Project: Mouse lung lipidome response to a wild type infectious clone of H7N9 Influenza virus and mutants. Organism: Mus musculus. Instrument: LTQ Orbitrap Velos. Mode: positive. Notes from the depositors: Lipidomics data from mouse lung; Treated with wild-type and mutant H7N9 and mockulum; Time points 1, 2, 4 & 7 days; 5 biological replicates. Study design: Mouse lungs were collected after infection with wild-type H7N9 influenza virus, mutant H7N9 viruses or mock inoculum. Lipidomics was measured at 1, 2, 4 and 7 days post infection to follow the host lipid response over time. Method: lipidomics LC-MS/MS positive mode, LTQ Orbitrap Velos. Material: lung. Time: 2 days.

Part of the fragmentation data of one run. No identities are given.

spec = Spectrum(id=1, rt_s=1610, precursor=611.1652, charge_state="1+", m_z=[149.044, 167.055, 184.073, 221.083, 222.084, 225.041, 239.094, 240.095, 281.050, 282.050, 283.261, 285.008, 286.008, 299.061, 300.061, 345.973, 355.068, 356.069, 400.986, 401.984, 415.033, 416.034, 419.997, 426.331], height=[0.18, 0.03, 0.03, 0.21, 0.14, 0.03, 0.14, 0.08, 0.11, 0.11, 0.03, 0.24, 0.22, 0.18, 0.12, 0.04, 0.71, 1.00, 0.07, 0.12, 0.04, 0.10, 0.07, 0.03])

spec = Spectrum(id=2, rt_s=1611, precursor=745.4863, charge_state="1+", m_z=[96.032, 166.887, 184.072, 185.077, 192.197, 205.226, 219.172, 255.095, 327.293, 359.276, 528.443], height=[0.05, 0.08, 1.00, 0.09, 0.06, 0.06, 0.33, 0.06, 0.06, 0.07, 0.06])

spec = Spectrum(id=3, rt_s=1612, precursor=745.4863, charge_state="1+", m_z=[184.057, 203.141, 219.110, 220.040, 560.354, 647.648, 672.371, 726.731, 727.677, 728.506], height=[0.04, 0.06, 1.00, 0.03, 0.05, 0.05, 0.14, 0.06, 0.17, 0.42])

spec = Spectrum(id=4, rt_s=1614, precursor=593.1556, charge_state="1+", m_z=[183.984, 195.010, 215.007, 255.272, 271.183, 309.290, 340.158, 341.353, 355.025, 393.326, 399.313, 400.256, 401.275, 418.366, 419.337, 431.256, 463.389, 464.106, 473.432, 495.447, 499.280, 505.372, 517.419, 519.295, 531.578, 532.453, 533.481, 535.410, 537.281, 547.447, 548.420, 563.366, 574.527, 575.571, 576.852, 584.988], height=[0.13, 0.15, 0.07, 0.06, 0.10, 0.12, 0.06, 0.11, 0.87, 0.09, 0.16, 0.11, 0.12, 0.06, 0.11, 0.08, 0.07, 0.10, 0.11, 0.24, 0.07, 0.08, 0.06, 0.26, 0.11, 0.08, 0.32, 0.15, 0.11, 0.10, 0.14, 0.15, 0.57, 1.00, 0.37, 0.27])

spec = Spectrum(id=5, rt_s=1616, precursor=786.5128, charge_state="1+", m_z=[184.072, 399.072, 468.266, 473.120, 502.431, 599.711, 600.958, 601.577, 603.786, 614.563, 627.505, 645.616, 687.642, 688.656, 699.491, 723.637, 726.708, 727.512, 728.603, 729.581, 730.627, 742.711, 743.524, 750.498, 751.531, 768.693, 769.701, 771.230], height=[0.36, 0.07, 0.03, 0.07, 0.04, 0.04, 0.05, 1.00, 0.03, 0.07, 0.06, 0.12, 0.04, 0.07, 0.06, 0.06, 0.05, 0.12, 0.05, 0.03, 0.04, 0.05, 0.05, 0.04, 0.05, 0.38, 0.07, 0.07])

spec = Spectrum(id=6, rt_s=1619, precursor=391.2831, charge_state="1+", m_z=[71.081, 85.117, 99.071, 113.003, 141.001, 148.953, 166.947, 233.027, 247.104, 251.045, 261.008, 279.053, 289.110, 307.193, 373.300], height=[0.19, 0.12, 0.05, 0.56, 0.12, 1.00, 0.22, 0.27, 0.04, 0.09, 0.72, 0.97, 0.14, 0.03, 0.09])

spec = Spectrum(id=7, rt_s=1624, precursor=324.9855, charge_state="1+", m_z=[123.069, 137.074, 139.103, 141.101, 179.055, 183.045, 185.239, 187.207, 221.079, 237.113, 238.754, 249.150, 251.215, 253.917, 254.918, 265.295, 267.228, 269.133, 279.201, 281.229, 283.170, 289.301, 290.267, 306.276, 307.207, 308.195], height=[0.07, 0.03, 0.05, 0.04, 0.04, 0.05, 0.06, 0.04, 0.04, 0.06, 0.03, 0.03, 0.07, 0.03, 0.04, 0.09, 0.10, 0.03, 0.17, 0.05, 0.06, 0.27, 0.05, 0.10, 1.00, 0.06])

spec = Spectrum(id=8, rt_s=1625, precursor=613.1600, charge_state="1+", m_z=[195.181, 223.109, 269.189, 281.107, 282.128, 311.321, 355.112, 356.082, 357.044, 358.053, 374.176, 401.275, 403.342, 449.451, 477.509, 501.468, 511.374, 513.311, 531.381, 535.479, 539.439, 549.554, 550.445, 552.692, 553.367, 554.472, 555.695, 560.909, 567.479, 568.639, 577.394, 578.397, 580.186, 595.382, 596.398, 605.290], height=[0.08, 0.10, 0.10, 0.12, 0.16, 0.18, 0.49, 1.00, 0.94, 0.95, 0.12, 0.07, 0.12, 0.14, 0.09, 0.08, 0.07, 0.09, 0.12, 0.07, 0.11, 0.18, 0.13, 0.08, 0.14, 0.08, 0.16, 0.07, 0.20, 0.14, 0.12, 0.16, 0.11, 0.83, 0.38, 0.08])

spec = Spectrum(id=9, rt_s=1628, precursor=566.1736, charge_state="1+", m_z=[184.079, 223.088, 225.059, 280.997, 296.988, 299.011, 302.267, 341.308, 371.042, 372.005, 392.322, 425.311, 427.497, 434.298, 461.259, 463.364, 467.387, 468.556, 478.572, 480.983, 489.370, 492.378, 493.517, 502.818, 503.436, 504.774, 506.094, 508.720, 520.028, 521.158, 522.319, 530.251, 531.573, 547.571, 548.418, 549.432], height=[0.06, 0.11, 0.04, 0.17, 0.15, 0.22, 0.04, 0.04, 0.09, 0.10, 0.05, 0.16, 0.04, 0.04, 0.12, 0.04, 0.04, 0.08, 0.04, 0.12, 0.04, 0.05, 0.04, 0.07, 0.17, 0.06, 0.14, 0.04, 0.12, 1.00, 0.04, 0.04, 0.05, 0.19, 0.41, 0.50])

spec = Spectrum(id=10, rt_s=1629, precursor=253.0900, m_z=[59.069, 111.091, 151.125, 153.200, 165.158, 169.038, 171.145, 175.068, 193.056, 195.101, 197.210, 207.163, 207.766, 209.122, 211.023, 217.188, 235.198], height=[0.36, 0.04, 0.07, 0.04, 0.04, 0.11, 0.03, 0.05, 0.22, 0.61, 0.15, 0.10, 0.03, 0.06, 0.87, 0.23, 1.00])

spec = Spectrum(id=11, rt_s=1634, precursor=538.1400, m_z=[281.034, 282.055, 283.025, 475.422, 492.795, 493.465, 503.878, 505.106, 519.448, 520.504, 521.145], height=[0.12, 0.05, 0.15, 0.05, 0.03, 0.10, 0.03, 0.37, 0.03, 0.22, 1.00])

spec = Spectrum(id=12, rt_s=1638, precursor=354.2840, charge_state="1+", m_z=[103.012, 175.042, 266.916, 336.341, 337.198], height=[1.00, 0.70, 0.10, 0.09, 0.38])

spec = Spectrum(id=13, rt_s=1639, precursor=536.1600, m_z=[100.112, 149.044, 167.055, 221.084, 223.063, 239.094, 281.050, 299.061, 326.963, 341.017, 344.975, 359.027, 415.035, 503.105], height=[0.05, 0.45, 0.10, 0.11, 0.09, 0.06, 0.72, 1.00, 0.04, 0.08, 0.15, 0.17, 0.59, 0.10])

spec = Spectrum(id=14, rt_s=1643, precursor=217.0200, m_z=[121.139, 123.106, 128.992, 130.089, 143.159, 155.017, 157.008, 157.966, 159.085, 161.020, 172.104, 173.083, 175.138, 176.023, 185.159, 199.032, 200.086], height=[0.13, 0.06, 0.06, 0.03, 0.05, 0.52, 1.00, 0.08, 0.07, 0.03, 0.05, 0.86, 0.23, 0.57, 0.04, 0.91, 0.10])

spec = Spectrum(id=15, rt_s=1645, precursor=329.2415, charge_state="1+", m_z=[123.017, 174.911, 176.950, 183.064, 187.071, 194.996, 197.135, 215.114, 238.970, 250.992, 252.928, 255.060, 268.251, 269.244, 271.053, 284.231, 293.195, 311.083, 312.144], height=[0.04, 0.10, 0.06, 0.05, 0.04, 0.03, 0.11, 0.03, 0.03, 0.59, 1.00, 0.12, 0.25, 0.10, 0.04, 0.11, 0.04, 0.40, 0.09])

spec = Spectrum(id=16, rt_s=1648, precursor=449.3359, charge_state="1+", m_z=[142.127, 165.203, 259.239, 277.328, 281.186, 285.055, 289.272, 291.315, 307.178, 313.289, 319.256, 319.932, 323.377, 335.243, 337.313, 349.270, 361.356, 374.267, 386.174, 389.366, 390.327, 391.360, 393.161, 395.435, 403.367, 404.294, 405.313, 417.288, 431.368, 432.312, 433.194], height=[0.03, 0.03, 0.03, 0.04, 0.05, 0.04, 0.04, 0.03, 0.03, 0.05, 0.04, 0.04, 0.03, 0.03, 0.05, 0.06, 0.06, 0.06, 0.11, 0.24, 0.06, 0.11, 0.12, 0.04, 0.05, 0.28, 0.05, 0.04, 1.00, 0.10, 0.14])

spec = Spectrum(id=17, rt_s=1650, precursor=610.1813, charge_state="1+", m_z=[100.112, 149.044, 167.055, 184.073, 221.084, 225.042, 239.094, 266.998, 268.977, 281.050, 285.009, 299.061, 326.964, 339.039, 344.975, 355.069, 400.983, 415.035, 418.994], height=[0.04, 0.44, 0.09, 0.05, 0.52, 0.07, 0.23, 0.13, 0.05, 0.31, 1.00, 0.42, 0.03, 0.03, 0.17, 0.76, 0.25, 0.04, 0.14])

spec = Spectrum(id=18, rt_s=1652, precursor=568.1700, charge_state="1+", m_z=[268.303, 283.124, 299.190, 301.160, 311.368, 323.301, 325.104, 353.330, 412.257, 413.369, 421.305, 426.300, 427.348, 438.392, 448.346, 462.008, 463.139, 477.466, 480.203, 481.311, 487.429, 494.272, 495.468, 496.465, 505.427, 507.483, 508.316, 509.343, 510.331, 523.314, 524.496, 531.752, 532.725, 549.654, 550.406, 551.532], height=[0.06, 0.09, 0.06, 0.14, 0.05, 0.05, 0.06, 0.05, 0.05, 0.14, 0.05, 0.06, 0.05, 0.05, 0.06, 0.05, 0.18, 0.15, 0.07, 0.17, 0.18, 0.05, 0.05, 0.08, 0.87, 0.08, 0.16, 0.06, 0.31, 1.00, 0.08, 0.10, 0.11, 0.19, 0.70, 0.23])

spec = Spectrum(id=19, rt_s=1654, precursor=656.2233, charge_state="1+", m_z=[206.924, 222.987, 281.046, 297.016, 355.028, 371.040, 429.090, 445.075, 593.148, 638.442], height=[0.07, 0.26, 0.03, 0.04, 0.38, 1.00, 0.04, 0.46, 0.31, 0.06])

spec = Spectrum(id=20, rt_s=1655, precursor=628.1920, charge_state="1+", m_z=[223.054, 269.204, 297.218, 311.279, 341.245, 342.324, 343.389, 355.084, 371.140, 372.132, 383.327, 389.202, 405.333, 415.317, 428.384, 445.138, 447.283, 453.468, 487.471, 505.358, 523.095, 529.448, 546.626, 547.492, 564.676, 565.538, 568.329, 569.516, 570.497, 582.614, 583.549, 585.447, 593.187, 609.596, 610.727, 611.595], height=[0.09, 0.05, 0.06, 0.06, 1.00, 0.37, 0.06, 0.10, 0.32, 0.04, 0.04, 0.06, 0.04, 0.07, 0.05, 0.20, 0.06, 0.06, 0.04, 0.05, 0.06, 0.12, 0.05, 0.14, 0.15, 0.18, 0.05, 0.07, 0.04, 0.06, 0.07, 0.04, 0.09, 0.18, 0.28, 0.14])

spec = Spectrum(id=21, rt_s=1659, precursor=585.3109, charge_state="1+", m_z=[194.957, 235.219, 295.241, 297.189, 301.177, 309.225, 315.100, 333.137, 365.254, 374.221, 391.357, 397.296, 409.040, 428.377, 439.368, 455.423, 462.374, 466.536, 467.424, 471.309, 497.342, 504.527, 511.382, 522.432, 525.190, 527.384, 539.410, 540.453, 542.425, 549.529, 551.451, 553.327, 566.685, 567.409, 568.532, 576.871], height=[1.00, 0.14, 0.07, 0.10, 0.15, 0.07, 0.09, 0.07, 0.06, 0.08, 0.09, 0.10, 0.12, 0.06, 0.10, 0.10, 0.06, 0.06, 0.06, 0.06, 0.06, 0.11, 0.06, 0.43, 0.20, 0.26, 0.07, 0.25, 0.07, 0.13, 0.07, 0.07, 0.17, 0.66, 0.41, 0.11])

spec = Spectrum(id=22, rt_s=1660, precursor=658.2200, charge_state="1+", m_z=[207.031, 208.042, 209.084, 223.032, 224.115, 224.986, 267.123, 297.083, 355.031, 356.076, 357.074, 371.093, 372.114, 373.110, 391.310, 392.356, 431.167, 445.104, 446.188, 447.112, 517.460, 559.483, 577.582, 594.294, 595.223, 598.570, 599.450, 600.431, 612.566, 613.539, 614.517, 622.534, 623.609, 639.575, 640.509, 641.529], height=[0.11, 0.05, 0.08, 0.27, 0.10, 0.22, 0.14, 0.08, 0.20, 0.16, 0.41, 0.65, 0.40, 1.00, 0.05, 0.25, 0.06, 0.14, 0.22, 0.72, 0.15, 0.05, 0.10, 0.07, 0.54, 0.05, 0.05, 0.08, 0.05, 0.07, 0.05, 0.06, 0.06, 0.11, 0.51, 0.29])

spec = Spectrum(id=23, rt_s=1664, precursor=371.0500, m_z=[128.997, 146.993, 195.027, 241.117, 259.137, 269.030, 295.017, 311.156, 325.143, 329.033, 352.401, 353.139, 355.074], height=[0.08, 0.06, 0.23, 0.10, 0.30, 0.05, 0.11, 0.16, 0.03, 1.00, 0.07, 0.25, 0.57])

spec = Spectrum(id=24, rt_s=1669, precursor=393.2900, m_z=[72.085, 113.092, 114.086, 148.952, 149.973, 150.950, 154.949, 166.997, 167.997, 169.024, 239.226, 261.116, 262.143, 263.082, 279.133, 280.156, 281.132, 294.285, 330.300, 333.255, 335.258, 348.290, 375.331], height=[0.08, 0.38, 0.22, 0.84, 0.71, 0.51, 0.19, 0.15, 0.18, 0.13, 0.06, 0.09, 0.17, 0.17, 0.18, 0.84, 1.00, 0.04, 0.03, 0.03, 0.06, 0.04, 0.38])

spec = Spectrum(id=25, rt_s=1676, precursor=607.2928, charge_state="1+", m_z=[216.981, 323.208, 413.263, 589.501], height=[0.13, 0.14, 1.00, 0.03])

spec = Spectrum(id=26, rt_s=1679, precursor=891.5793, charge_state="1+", m_z=[217.222, 219.140, 409.187, 440.200, 496.300, 505.277, 506.220, 507.283, 541.341, 552.426, 554.089, 592.184, 606.590, 607.350, 630.223, 632.572, 647.533, 661.638, 706.662, 761.642, 770.551, 785.439, 787.533, 792.869, 798.465, 804.578, 805.689, 828.523, 831.600, 832.420, 833.592, 846.682, 855.621, 861.729, 873.621, 874.681], height=[0.12, 0.28, 0.08, 0.13, 0.10, 0.18, 0.26, 0.34, 0.07, 0.15, 0.08, 0.16, 0.12, 0.28, 0.12, 0.07, 0.12, 0.10, 0.48, 0.11, 0.09, 0.08, 0.10, 0.08, 0.08, 0.23, 0.17, 0.08, 0.21, 0.12, 0.25, 0.08, 0.11, 0.34, 1.00, 0.11])

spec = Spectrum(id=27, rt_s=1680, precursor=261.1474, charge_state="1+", m_z=[81.116, 119.070, 131.084, 133.140, 135.120, 137.110, 157.176, 161.053, 163.167, 170.219, 171.100, 175.148, 184.113, 189.175, 201.195, 202.199, 203.158, 204.220, 205.091, 215.273, 219.166, 220.075, 225.134, 243.253, 244.123, 245.937, 252.243], height=[0.03, 0.05, 0.04, 0.03, 0.05, 0.04, 0.12, 0.14, 0.11, 0.06, 0.05, 0.06, 0.03, 0.16, 0.09, 0.12, 0.13, 0.05, 0.17, 0.08, 0.29, 0.08, 0.32, 1.00, 0.16, 0.06, 0.07])

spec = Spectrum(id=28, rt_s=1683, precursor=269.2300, m_z=[95.099, 109.116, 123.096, 127.131, 135.058, 137.138, 141.143, 145.000, 149.121, 159.108, 161.147, 163.213, 173.188, 175.170, 177.216, 187.190, 189.132, 199.204, 205.187, 209.255, 213.168, 223.163, 227.229, 233.195, 237.248, 241.296, 251.208, 252.243], height=[0.05, 0.08, 0.08, 0.03, 0.05, 0.03, 0.03, 0.04, 0.05, 0.04, 0.05, 0.05, 0.05, 0.08, 0.06, 0.04, 0.06, 0.06, 0.03, 0.04, 0.19, 0.08, 0.09, 0.23, 0.03, 0.03, 1.00, 0.05])

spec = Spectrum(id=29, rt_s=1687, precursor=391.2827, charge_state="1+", m_z=[113.065, 148.984, 166.981, 261.102, 279.128], height=[0.31, 1.00, 0.22, 0.17, 0.97])

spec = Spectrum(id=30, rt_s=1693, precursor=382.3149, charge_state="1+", m_z=[103.043, 175.029, 308.241, 311.313, 319.254, 322.335, 323.186, 324.152, 336.283, 337.295, 339.348, 341.224, 346.318, 352.275, 364.298, 365.352], height=[1.00, 0.45, 0.06, 0.04, 0.04, 0.14, 0.20, 0.04, 0.05, 0.29, 0.04, 0.07, 0.09, 0.08, 0.47, 0.11])
